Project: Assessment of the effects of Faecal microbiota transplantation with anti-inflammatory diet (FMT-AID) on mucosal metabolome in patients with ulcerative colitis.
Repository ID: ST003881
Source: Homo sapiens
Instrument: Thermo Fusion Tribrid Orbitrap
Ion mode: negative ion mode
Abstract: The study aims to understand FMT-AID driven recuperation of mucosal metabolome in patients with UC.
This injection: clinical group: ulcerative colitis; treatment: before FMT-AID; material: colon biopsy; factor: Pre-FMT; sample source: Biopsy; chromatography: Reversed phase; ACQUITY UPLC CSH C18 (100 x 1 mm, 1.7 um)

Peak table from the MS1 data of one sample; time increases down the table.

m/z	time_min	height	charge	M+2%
467.213	6.26	1.2e4	-	-
395.230	6.26	1.0e4	-	-
700.379	6.26	1.0e4	-	-
497.569	6.26	9.6e3	-	-
150.983	6.26	8.3e3	-	-
151.023	6.26	6.7e3	-	-
218.963	6.26	6.7e3	-	-
157.012	6.29	5.0e4	-	-
763.357	6.29	3.9e4	2	-
233.103	6.29	3.3e4	-	-
564.315	6.29	1.4e4	-	-
401.204	6.29	1.0e4	-	-
419.194	6.29	9.7e3	-	-
142.929	6.29	8.6e3	-	-
300.902	6.29	8.2e3	-	-
159.894	6.29	7.4e3	-	-
143.935	6.29	6.8e3	-	-
178.978	6.32	5.8e4	-	-
315.096	6.32	5.3e4	-	-
169.992	6.32	4.9e4	-	-
284.162	6.32	1.7e4	-	-
89.026	6.32	1.7e4	-	-
499.252	6.32	1.6e4	-	-
456.294	6.32	1.5e4	-	-
237.979	6.32	8.8e3	-	-
90.908	6.32	6.2e3	-	-
320.075	6.35	2.4e4	-	-
126.002	6.35	2.2e4	-	-
381.215	6.35	1.9e4	-	-
263.140	6.35	1.7e4	-	-
325.901	6.35	7.4e3	-	-
228.997	6.35	6.9e3	-	-
390.167	6.38	2.4e4	-	-
112.999	6.38	2.2e4	-	-
210.041	6.38	2.2e4	-	-
307.891	6.38	2.0e4	-	-
854.391	6.38	1.7e4	-	-
616.295	6.38	1.6e4	-	-
414.214	6.38	1.5e4	-	-
89.015	6.38	1.3e4	-	-
314.209	6.38	1.1e4	-	-
263.104	6.38	1.1e4	-	-
557.342	6.38	1.1e4	-	-
542.295	6.38	1.1e4	-	-
412.220	6.38	7.7e3	-	-
470.262	6.38	7.4e3	-	-
168.981	6.38	6.8e3	-	-
208.935	6.38	6.7e3	-	-
580.256	6.41	6.3e4	1	-
129.936	6.41	1.9e4	-	-
401.150	6.41	1.4e4	-	-
170.082	6.41	1.1e4	-	-
368.890	6.41	6.4e3	-	-
206.973	6.44	3.7e4	-	-
146.923	6.44	3.7e4	-	-
497.273	6.44	2.3e4	-	-
406.162	6.44	1.2e4	-	-
221.010	6.44	1.1e4	-	-
215.922	6.44	9.4e3	-	-
174.960	6.44	9.2e3	-	-
414.236	6.44	7.6e3	-	-
162.933	6.44	7.3e3	-	-
183.066	6.44	7.0e3	-	-
227.129	6.44	7.0e3	-	-
318.146	6.47	3.5e4	-	-
262.033	6.47	2.7e4	-	-
174.002	6.47	2.0e4	-	-
89.033	6.47	1.4e4	-	-
375.878	6.47	1.2e4	-	-
186.929	6.47	1.2e4	-	-
601.295	6.47	1.1e4	-	-
176.952	6.47	1.0e4	-	-
442.231	6.47	1.0e4	-	-
348.158	6.47	9.9e3	-	-
369.861	6.47	9.3e3	-	-
443.866	6.47	7.2e3	-	-
174.981	6.47	6.3e3	-	-
150.982	6.47	6.2e3	-	-
164.927	6.50	4.1e4	-	-
342.167	6.50	3.0e4	-	-
224.057	6.50	2.0e4	-	-
119.947	6.50	1.7e4	-	-
176.960	6.50	1.5e4	-	-
174.951	6.50	1.5e4	-	-
222.950	6.50	1.2e4	-	-
291.884	6.50	1.2e4	-	-
429.199	6.50	1.0e4	-	-
428.194	6.50	9.7e3	-	-
421.884	6.50	9.5e3	-	-
259.934	6.50	8.9e3	-	-
429.236	6.50	7.7e3	-	-
248.078	6.50	7.5e3	-	-
389.187	6.50	7.4e3	-	-
237.930	6.50	7.0e3	-	-
91.013	6.53	4.7e4	-	-
872.486	6.53	3.6e4	1	-
218.982	6.53	2.0e4	-	-
325.862	6.53	1.7e4	-	-
306.938	6.53	1.5e4	-	-
358.199	6.53	1.4e4	-	-
